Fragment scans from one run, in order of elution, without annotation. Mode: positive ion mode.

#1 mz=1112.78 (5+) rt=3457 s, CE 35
<mzs>437.01 896.21 951.19 952.67 958.80 959.90 963.53 982.78 985.79 1012.41 1033.71 1045.67 1046.75 1053.25 1064.63 1072.64 1081.34 1093.59 1094.51 1097.10 1158.11 1175.55 1192.53 1201.73 1215.40 1219.97 1225.13 1253.58 1275.43 1277.09 1281.46 1282.17 1289.38 1335.65 1360.42 1437.85</mzs>
<intensities>22 21 36 47 42 43 30 24 26 19 22 29 19 72 39 22 42 36 69 20 30 20 37 86 25 34 100 26 22 19 22 31 24 20 19 29</intensities>

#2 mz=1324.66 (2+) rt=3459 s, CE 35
<mzs>525.34 668.27 834.57 1092.24 1102.88 1127.46 1179.83 1187.69 1210.34 1259.55 1261.55 1275.24 1279.89 1286.15 1287.31 1289.37 1292.88 1294.68 1296.72 1302.67 1304.34 1305.60 1306.50 1307.23 1310.25 1374.56 1389.49 1404.73 1440.34 1503.41 1521.55 1797.42 1831.19 1831.83 1928.56 1930.80</mzs>
<intensities>22 27 28 27 34 20 20 25 20 25 47 23 27 19 28 22 21 20 23 18 22 61 100 42 21 18 50 19 21 17 31 25 17 65 19 21</intensities>

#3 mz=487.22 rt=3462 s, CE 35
<mzs>372.89 392.96 427.18 429.44 442.45 443.09 451.23 467.05 468.50 469.18 470.12</mzs>
<intensities>6 4 5 4 5 8 100 12 21 45 7</intensities>

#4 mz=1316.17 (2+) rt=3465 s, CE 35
<mzs>504.36 587.20 700.34 720.58 799.23 817.26 832.80 833.59 980.66 1097.84 1146.56 1177.88 1241.25 1259.63 1260.34 1268.28 1283.26 1297.11 1297.78 1371.74 1372.72 1484.82 1485.90 1597.88 1598.87 1717.36 1727.00 1798.08 1813.87 1815.03 1892.65 1893.83 1910.73 1912.02 1913.10 1913.95</mzs>
<intensities>32 17 15 33 24 26 9 10 24 16 25 16 14 43 12 12 10 12 14 98 21 44 20 38 14 15 27 10 100 21 21 11 42 40 30 11</intensities>

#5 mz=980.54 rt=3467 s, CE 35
<mzs>408.59 409.20 477.47 503.73 504.44 505.45 555.86 574.32 579.23 615.26 618.49 641.76 669.30 703.61 720.46 761.79 816.29 834.06 834.73 863.03 865.99 893.89 903.23 916.42 918.73 920.83 933.64 936.29 942.93 944.22 945.76 949.60 958.13 960.09 961.74 962.57</mzs>
<intensities>9 9 10 10 100 17 29 10 9 8 13 8 8 9 55 10 20 26 20 12 23 8 13 9 17 14 12 26 13 38 21 15 10 23 37 89</intensities>

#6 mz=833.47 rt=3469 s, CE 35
<mzs>294.21 409.14 425.66 443.19 495.14 504.42 540.22 556.30 615.34 647.25 662.61 663.70 664.53 669.24 687.81 697.10 718.88 720.41 736.30 748.01 757.69 768.64 771.46 779.04 786.91 787.90 788.88 790.27 795.11 796.94 805.38 812.74 813.79 814.74 815.39 816.49</mzs>
<intensities>10 17 8 10 9 80 12 16 26 10 9 9 11 22 16 22 25 11 9 8 9 10 9 9 10 13 20 14 23 40 9 30 9 100 82 16</intensities>

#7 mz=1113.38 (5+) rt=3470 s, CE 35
<mzs>779.30 947.68 951.49 999.32 1021.10 1046.58 1050.12 1053.02 1053.84 1054.91 1059.54 1066.92 1075.43 1076.62 1091.57 1094.61 1095.70 1096.81 1143.16 1171.45 1196.24 1197.16 1201.57 1213.61 1221.82 1224.87 1225.84 1251.75 1253.00 1266.68 1273.62 1332.92 1335.13 1343.00 1344.04 1437.53</mzs>
<intensities>43 99 38 32 42 49 61 73 61 42 36 44 38 60 40 98 100 61 41 50 59 86 50 48 36 100 75 43 64 36 32 55 68 50 83 59</intensities>

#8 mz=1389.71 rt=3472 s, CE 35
<mzs>464.39 486.36 504.32 557.23 592.44 608.04 720.38 828.71 833.27 868.45 980.66 1057.00 1078.76 1096.61 1109.29 1127.62 1235.11 1274.55 1297.58 1298.35 1311.11 1324.81 1334.67 1341.15 1343.40 1344.81 1348.42 1350.60 1354.08 1362.26 1364.75 1370.97 1371.75 1372.45 1373.07 1374.65</mzs>
<intensities>20 15 100 18 25 29 21 23 34 18 32 15 17 16 18 30 21 88 15 20 17 19 19 15 16 34 16 16 20 18 34 91 85 40 17 29</intensities>

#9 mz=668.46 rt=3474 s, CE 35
<mzs>229.11 257.25 351.31 368.27 396.29 414.30 465.40 467.28 485.33 493.38 650.41</mzs>
<intensities>7 5 4 41 16 10 6 35 49 11 100</intensities>

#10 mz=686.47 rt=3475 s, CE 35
<mzs>668.47</mzs>
<intensities>100</intensities>

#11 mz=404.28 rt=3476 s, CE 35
<mzs>186.15 217.07 226.16 229.15 247.06 358.02 363.00 368.20 369.10 384.28 385.26 386.18 387.10 387.97 389.02</mzs>
<intensities>13 4 22 100 92 7 8 54 5 5 20 47 17 9 13</intensities>

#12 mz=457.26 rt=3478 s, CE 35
<mzs>286.39 310.20 351.08 383.39 401.14 411.26 412.20 413.11 415.08 416.08 420.72 421.52 425.26 429.17 437.13 438.32 439.16 440.14</mzs>
<intensities>4 4 4 5 7 100 6 7 6 4 7 12 4 11 7 15 56 12</intensities>

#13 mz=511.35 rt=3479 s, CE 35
<mzs>211.25 229.24 323.06 328.32 365.29 367.32 379.18 381.20 393.23 396.24 397.24 411.29 413.34 437.20 438.85 448.32 449.32 451.45 464.12 465.25 466.37 467.24 468.08 469.15 473.17 474.39 475.30 481.61 482.41 483.22 488.22 491.10 492.32 493.25 494.31</mzs>
<intensities>6 4 5 5 7 4 4 5 5 6 8 4 5 5 6 6 5 11 6 8 8 14 5 5 5 7 17 5 14 20 4 8 28 100 9</intensities>

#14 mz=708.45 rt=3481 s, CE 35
<mzs>408.39 420.37 533.29 551.45 581.42 605.91 620.46 626.18 628.54 645.88 646.54 648.47 663.56 664.40 665.37 672.27 680.25 689.12 689.86 690.52 691.47</mzs>
<intensities>6 49 6 28 4 4 5 4 9 13 100 10 9 6 4 14 5 8 18 82 8</intensities>

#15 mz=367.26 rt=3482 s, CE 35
<mzs>142.05 226.22 309.20 321.22 323.27 349.25</mzs>
<intensities>39 8 84 6 61 100</intensities>

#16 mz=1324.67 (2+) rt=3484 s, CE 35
<mzs>504.40 587.18 633.52 720.49 799.30 817.34 833.33 980.56 981.52 1127.66 1128.55 1146.39 1241.48 1259.89 1274.64 1306.60 1374.68 1389.65 1390.73 1502.81 1503.82 1521.57 1615.87 1650.52 1668.51 1669.13 1744.90 1797.86 1813.85 1815.81 1831.87 1833.09 1910.87 1928.75 1929.75 1930.87</mzs>
<intensities>43 14 22 58 13 27 20 75 11 61 12 16 20 28 38 23 17 58 29 57 19 26 30 24 33 40 16 11 11 36 100 18 24 75 18 38</intensities>

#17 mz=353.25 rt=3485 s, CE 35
<mzs>211.01 225.12 239.15 243.18 253.17 271.17 285.25 293.33 307.34 317.18 335.18</mzs>
<intensities>5 7 5 11 11 29 6 5 11 29 100</intensities>

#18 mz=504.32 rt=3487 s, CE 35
<mzs>183.04 211.09 238.13 266.24 276.25 282.13 294.23 313.05 358.23 376.27 407.36 416.52 417.30 429.07 432.19 445.36 448.32 456.90 458.09 458.98 460.22 461.38 467.40 468.26 469.25 476.37 485.35 486.27 487.31</mzs>
<intensities>5 17 5 5 17 5 54 6 22 9 9 5 5 7 5 5 5 6 4 8 11 4 5 14 4 7 100 85 14</intensities>

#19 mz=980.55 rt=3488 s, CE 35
<mzs>294.21 358.19 443.15 469.25 471.06 486.24 503.90 504.50 556.18 579.21 615.32 617.99 618.66 641.42 669.49 703.23 720.34 721.76 780.91 833.31 834.43 852.59 875.03 916.73 918.90 925.71 934.53 935.82 936.60 943.79 944.78 949.44 958.12 960.75 961.62 962.46</mzs>
<intensities>8 13 8 6 5 7 5 55 23 10 7 7 9 5 13 38 45 6 5 12 6 5 6 5 10 5 10 7 12 12 7 7 8 11 37 100</intensities>

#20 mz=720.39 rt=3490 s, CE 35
<mzs>294.24 358.25 398.28 409.28 415.82 427.23 433.16 481.38 486.38 502.45 503.71 504.36 527.26 556.38 574.29 578.46 602.48 603.52 658.27 661.66 662.29 673.51 675.45 676.35 677.40 683.47 684.37 685.03 692.41 701.62 702.50 703.68</mzs>
<intensities>9 6 10 8 5 11 8 8 6 4 8 100 4 10 15 4 4 5 5 4 4 5 5 11 4 9 8 5 6 60 67 11</intensities>

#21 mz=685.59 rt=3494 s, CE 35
<mzs>240.23 301.29 307.00 315.22 317.41 341.27 343.24 397.09 412.21 445.61 467.28 485.02 513.25 514.30 539.17 540.31 587.60 599.62 604.00 611.62 623.09 625.43 627.21 639.40 640.44 641.43 643.37 649.37 650.32 656.47 657.29 658.42 666.51 667.36 668.45 676.51</mzs>
<intensities>17 4 5 4 4 11 6 7 5 6 5 4 21 4 22 10 7 4 6 6 10 4 5 10 6 7 4 16 7 9 13 13 8 100 32 5</intensities>

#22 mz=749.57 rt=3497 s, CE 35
<mzs>261.19 372.76 421.02 425.30 427.11 429.26 462.39 520.81 543.35 581.67 628.82 630.47 635.61 637.46 644.25 651.31 658.01 665.98 670.25 674.67 686.15 687.53 690.44 695.34 703.64 704.56 705.51 711.11 713.40 717.54 721.22 726.33 729.05 730.81 731.44 732.39</mzs>
<intensities>6 7 6 5 6 6 5 5 5 6 8 9 5 5 5 5 6 7 5 8 7 13 10 9 7 15 20 8 24 6 13 6 8 45 100 51</intensities>

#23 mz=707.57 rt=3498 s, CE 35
<mzs>489.49 529.03 545.34 575.36 619.36 645.39 647.07 649.65 653.39 661.38 662.43 663.39 671.29 672.41 678.88 680.03 687.51 689.35 690.46</mzs>
<intensities>4 5 5 4 8 7 7 6 4 14 4 15 13 9 6 4 8 100 16</intensities>

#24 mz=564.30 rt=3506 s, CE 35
<mzs>219.05 259.29 331.06 333.18 363.28 392.28 404.01 423.59 431.24 443.32 470.26 490.30 493.27 501.45 504.17 505.30 507.21 508.25 517.25 518.47 519.35 520.24 521.14 527.30 528.39 529.36 535.29 536.23 537.42 541.65 544.22 545.33 546.34 547.18 554.81 563.96</mzs>
<intensities>7 6 12 10 5 5 5 5 8 6 5 6 6 5 6 10 22 19 7 12 32 15 9 8 14 14 11 7 9 4 13 48 100 24 5 5</intensities>

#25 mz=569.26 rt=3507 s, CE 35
<mzs>227.24 337.75 381.10 413.25 451.30 454.47 456.57 469.00 479.97 483.12 486.51 489.25 495.15 506.66 509.35 512.31 513.23 522.89 523.66 524.46 525.39 532.69 533.59 537.37 540.40 541.25 549.13 550.44 551.29 552.32</mzs>
<intensities>4 4 8 7 4 6 6 13 6 5 7 5 6 7 4 11 41 13 4 15 20 5 5 4 5 11 19 63 100 12</intensities>

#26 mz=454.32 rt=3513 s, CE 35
<mzs>355.27 373.14 391.16 435.23 436.24 437.34</mzs>
<intensities>44 100 13 4 23 8</intensities>

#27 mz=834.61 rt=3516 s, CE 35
<mzs>271.57 365.31 449.22 522.23 581.24 632.99 634.38 646.40 647.58 648.43 660.20 662.48 663.46 664.44 665.40 677.09 725.32 735.88 736.67 747.16 756.67 760.75 762.51 775.69 779.41 788.65 789.50 790.44 795.41 796.21 798.23 798.96 806.21 815.57 816.43 817.35</mzs>
<intensities>14 11 7 18 10 10 24 14 26 44 12 25 41 57 8 9 8 12 9 8 14 8 12 7 12 19 19 12 7 9 32 24 19 44 100 33</intensities>

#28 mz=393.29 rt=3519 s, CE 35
<mzs>376.29</mzs>
<intensities>100</intensities>

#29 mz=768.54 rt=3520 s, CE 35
<mzs>378.46 385.40 393.01 396.26 424.20 436.63 445.39 518.15 546.14 554.44 568.20 599.37 602.23 629.31 645.60 655.68 667.38 673.63 677.58 694.29 705.36 708.20 709.04 709.77 710.81 714.42 721.74 723.34 724.21 733.14 736.25 740.57 741.69 748.24 750.17 751.30</mzs>
<intensities>12 19 37 16 14 29 15 42 18 20 13 12 17 13 13 16 18 12 20 25 20 20 14 12 19 20 19 44 14 22 17 15 16 31 100 47</intensities>

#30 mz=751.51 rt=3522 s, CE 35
<mzs>302.26 376.26 722.80 731.29 732.88 733.66</mzs>
<intensities>4 100 4 7 12 17</intensities>

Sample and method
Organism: Homo sapiens
Mass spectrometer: Thermo LTQ XL
Treatment: exercise on treadmill
Fraction: gel slice 9
Material: sweat
Method: gel loaded with 175ug_Peptide
Sample: chromatography: Reversed phase; Easy-Spray PepMap 50µm x 150µm, 100Å, 2µm
Title: The in-gel proteomic characterization of exercise-induced sweat - (part III)
Accession: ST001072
